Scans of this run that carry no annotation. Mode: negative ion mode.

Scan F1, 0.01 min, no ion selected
m/z	RA
302.2	166
321.3	125
338.7	125
369.0	999
406.0	333
425.4	500

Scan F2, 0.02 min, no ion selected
m/z	RA
323.7	259
338.5	74
358.8	130
378.9	888
404.4	166
418.9	130
514.2	999
531.8	166
657.0	389

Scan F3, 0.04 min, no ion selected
m/z	RA
345.0	421
364.0	210
378.6	315
382.9	368
398.8	210
403.4	263
418.5	210
463.8	999
471.4	263
532.0	210

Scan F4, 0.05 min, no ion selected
m/z	RA
330.0	214
340.4	119
358.8	119
380.7	999
386.8	95
391.4	143
404.4	238
414.6	143

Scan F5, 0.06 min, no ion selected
m/z	RA
301.5	80
320.9	999
336.5	360
352.2	80
394.5	40
405.5	80
434.6	120
458.4	200
489.4	120
524.5	240
559.5	80
593.0	80

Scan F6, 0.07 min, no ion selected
m/z	RA
322.6	999
334.7	77
343.4	461
358.8	333
367.8	999
404.0	307
423.3	768
474.5	51
521.6	154
560.8	102

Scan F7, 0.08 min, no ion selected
m/z	RA
341.4	285
359.0	999
401.7	880
406.5	238
444.0	190
450.0	285
486.0	285

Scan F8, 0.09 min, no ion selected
m/z	RA
342.8	235
358.9	940
367.5	235
398.3	999
418.5	118
428.5	118
445.0	529
482.5	353
532.2	411
577.2	235

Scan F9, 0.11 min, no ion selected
m/z	RA
313.6	151
375.0	454
385.6	999
404.0	363
446.3	91
450.2	212
455.8	273

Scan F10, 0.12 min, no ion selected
m/z	RA
358.5	444
375.0	999
404.5	111
497.5	111
531.7	166

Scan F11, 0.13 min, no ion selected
m/z	RA
320.0	999
358.4	478
366.3	130
420.0	521
428.3	130
442.3	130
512.4	304

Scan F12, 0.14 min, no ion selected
m/z	RA
340.0	454
358.5	303
384.5	61
388.5	121
405.2	394
422.0	999
487.8	121
495.0	454

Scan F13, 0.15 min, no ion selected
m/z	RA
302.4	999
323.9	333
339.7	277
358.9	832
391.7	166
487.4	277
532.0	500

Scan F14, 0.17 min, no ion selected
m/z	RA
358.6	250
386.3	83
407.2	222
419.5	111
427.8	111
447.0	999
459.6	278
464.0	333
545.4	166
613.7	83

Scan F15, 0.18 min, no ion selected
m/z	RA
302.8	151
322.7	91
342.0	121
377.4	182
389.6	303
407.0	999
420.8	242
586.0	363

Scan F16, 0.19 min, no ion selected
m/z	RA
315.3	214
320.7	714
339.7	500
417.5	999
430.6	535

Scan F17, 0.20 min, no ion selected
m/z	RA
301.2	571
320.1	428
325.6	714
342.4	714
358.7	928
368.4	714
384.6	428
400.7	999
474.0	285
760.0	856

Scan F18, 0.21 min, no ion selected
m/z	RA
301.2	444
337.2	555
341.8	611
346.0	444
363.2	222
382.0	444
403.6	611
418.0	444
428.3	999
441.7	777
492.3	166
514.6	666

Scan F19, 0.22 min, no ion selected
m/z	RA
303.5	333
315.2	133
338.8	433
342.0	133
359.0	500
405.9	466
452.5	266
513.2	333
528.6	999

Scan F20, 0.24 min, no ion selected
m/z	RA
302.0	190
339.4	476
380.0	380
387.6	571
424.5	904
443.6	476
473.2	856
552.0	999

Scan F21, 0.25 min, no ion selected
m/z	RA
301.7	642
322.5	321
359.1	999
380.0	428
401.6	178
449.5	143
646.0	321

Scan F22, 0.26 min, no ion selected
m/z	RA
301.7	107
314.9	571
323.0	714
340.0	571
358.9	999
366.1	500
447.0	428
469.7	107
484.8	535

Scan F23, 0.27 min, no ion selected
m/z	RA
323.0	652
340.6	261
358.2	999
427.5	174
484.8	652
511.7	348

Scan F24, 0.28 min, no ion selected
m/z	RA
302.5	636
314.5	409
339.2	363
358.9	999
386.0	182
426.5	409
561.0	409
630.5	91

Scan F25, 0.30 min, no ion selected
m/z	RA
339.1	458
394.0	166
399.0	999
487.2	624
552.2	166

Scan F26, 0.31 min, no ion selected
m/z	RA
302.4	119
319.4	285
358.5	999
381.5	48
413.4	143
424.6	143

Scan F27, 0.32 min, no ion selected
m/z	RA
320.6	333
431.5	999
532.6	166

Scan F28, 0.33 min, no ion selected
m/z	RA
339.9	866
362.8	533
534.2	999
545.6	666

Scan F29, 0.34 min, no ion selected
m/z	RA
386.0	714
390.0	380
432.0	190
446.0	761
491.0	999
542.6	285

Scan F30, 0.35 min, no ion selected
m/z	RA
301.6	175
339.8	140
358.7	999
379.8	140
398.8	123
404.0	210
439.0	105
442.5	53
493.6	105
798.2	140

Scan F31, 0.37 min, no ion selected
m/z	RA
339.2	190
343.3	571
358.3	999
379.8	95
403.8	119
447.7	71
470.0	500
492.0	262

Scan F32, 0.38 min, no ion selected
m/z	RA
418.5	250
427.2	624
437.0	500
442.8	999
458.3	375
553.8	999

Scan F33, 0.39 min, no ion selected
m/z	RA
325.3	518
358.8	999
378.2	148
398.2	259
532.2	333

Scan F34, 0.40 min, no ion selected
m/z	RA
336.7	825
340.8	174
358.7	565
378.6	217
388.0	174
408.7	999
464.0	174
515.5	695

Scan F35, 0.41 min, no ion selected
m/z	RA
322.3	624
350.0	999
358.1	812
398.8	437
415.6	624
427.7	187
441.5	125
470.8	500
535.0	250
558.8	562

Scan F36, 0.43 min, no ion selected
m/z	RA
304.8	940
400.0	705
482.1	353
500.8	881
539.1	999

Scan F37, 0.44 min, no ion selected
m/z	RA
301.9	300
343.0	400
367.8	250
381.1	999
399.4	250
405.2	400
429.4	999
535.0	450

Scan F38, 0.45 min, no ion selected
m/z	RA
320.7	999
339.6	172
360.3	86
376.6	103
389.8	258
405.7	52
446.5	413
452.0	138
502.4	86
532.5	69
540.6	172

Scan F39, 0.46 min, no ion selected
m/z	RA
301.7	111
314.5	592
319.9	296
324.4	370
340.4	370
353.3	222
369.0	999
379.6	370
398.7	111
404.4	370
835.0	666

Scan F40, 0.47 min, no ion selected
m/z	RA
343.6	150
359.1	999
405.5	150

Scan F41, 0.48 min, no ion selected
m/z	RA
380.3	187
393.5	999
419.0	250

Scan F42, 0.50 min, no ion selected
m/z	RA
343.2	276
358.8	999
390.0	276
406.8	276
412.8	276
532.5	620

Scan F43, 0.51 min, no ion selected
m/z	RA
304.7	400
318.8	200
324.0	371
364.8	114
405.4	999
545.7	86

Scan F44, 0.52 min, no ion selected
m/z	RA
323.1	350
339.6	350
359.2	158
404.2	999
424.0	70

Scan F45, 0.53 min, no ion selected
m/z	RA
313.2	182
383.2	999
405.5	454
571.7	863

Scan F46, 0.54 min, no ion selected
m/z	RA
333.6	714
358.3	999
398.8	642
405.0	714
426.6	428

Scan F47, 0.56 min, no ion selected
m/z	RA
303.0	333
315.7	125
338.0	333
342.6	250
355.5	250
382.0	874
403.0	500
418.6	999
424.4	416
493.1	291
553.2	624

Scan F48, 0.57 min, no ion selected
m/z	RA
321.2	200
380.8	275
429.0	999
438.0	100
446.6	150
492.5	275
513.5	300
560.0	200
613.2	200

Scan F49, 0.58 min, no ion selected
m/z	RA
314.5	64
322.1	193
341.2	322
358.6	999
367.0	773
466.5	516
472.3	97
522.0	129

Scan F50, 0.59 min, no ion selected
m/z	RA
300.8	500
319.5	312
321.8	999
358.7	749
382.4	749
398.8	500
407.4	312
494.7	187

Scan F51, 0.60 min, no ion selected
m/z	RA
321.4	135
335.0	216
355.9	999
401.4	135
427.8	243
524.8	216
540.0	243
574.3	81

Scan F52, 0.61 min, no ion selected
m/z	RA
334.4	588
405.0	705
419.5	235
446.8	235
454.7	999

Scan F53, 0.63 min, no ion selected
m/z	RA
314.2	182
339.4	272
359.0	409
362.0	545
387.0	545
398.9	999
446.4	726
463.0	818
546.7	908

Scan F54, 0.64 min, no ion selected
m/z	RA
341.0	375
379.0	375
401.2	291
424.2	416
453.0	999
532.5	83

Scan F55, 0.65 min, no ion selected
m/z	RA
318.8	999
358.8	480
442.0	80

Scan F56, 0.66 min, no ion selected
m/z	RA
302.4	312
339.8	937
378.2	250
418.2	999
674.0	250
720.4	312

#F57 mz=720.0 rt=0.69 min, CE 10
m/z	RA
338.8	471
352.9	371
388.0	228
389.9	243
403.0	200
412.0	228
413.9	557
429.9	228
444.9	300
446.4	214
447.8	371
478.0	214
480.0	271
489.0	214
564.7	342
595.9	214
597.9	257
599.8	571
619.9	257
639.9	214
659.9	442
719.9	999

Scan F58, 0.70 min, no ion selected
m/z	RA
314.0	999
362.6	400
400.9	666
404.8	266
435.6	666
472.8	666

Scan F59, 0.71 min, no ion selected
m/z	RA
340.8	235
359.0	617
388.0	118
404.5	59
471.5	59
492.4	999
532.0	411
547.5	705
592.5	59
974.0	617

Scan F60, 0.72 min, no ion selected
m/z	RA
340.0	749
358.5	125
383.7	187
409.2	250
420.0	250
438.0	250
475.8	250
530.5	999

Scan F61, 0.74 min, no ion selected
m/z	RA
387.2	533
417.2	533
447.2	999
532.6	666

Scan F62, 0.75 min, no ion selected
m/z	RA
318.5	187
358.9	999
378.9	999
390.5	250
427.1	437
440.0	937
517.8	999

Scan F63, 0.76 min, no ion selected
m/z	RA
302.0	308
318.8	730
341.5	999
385.2	384
464.5	77
504.6	230
579.2	615
643.0	346

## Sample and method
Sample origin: Mus musculus
Instrument: ABI Sciex 5500 QTrap
Method: precursor scan 255, negative mode, C18
Material: embryonic eye lens
Genotype: wild type
Time: embryonic day 18.5
Run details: chromatography: Reversed phase; Thermo Accucore C18 (100 x 4.6mm, 2um); sample source: Eye lens tissue
Project: Deficiency in glutathione peroxidase 4 (GPX4) results in abnormal lens development and newborn cataract
Accession: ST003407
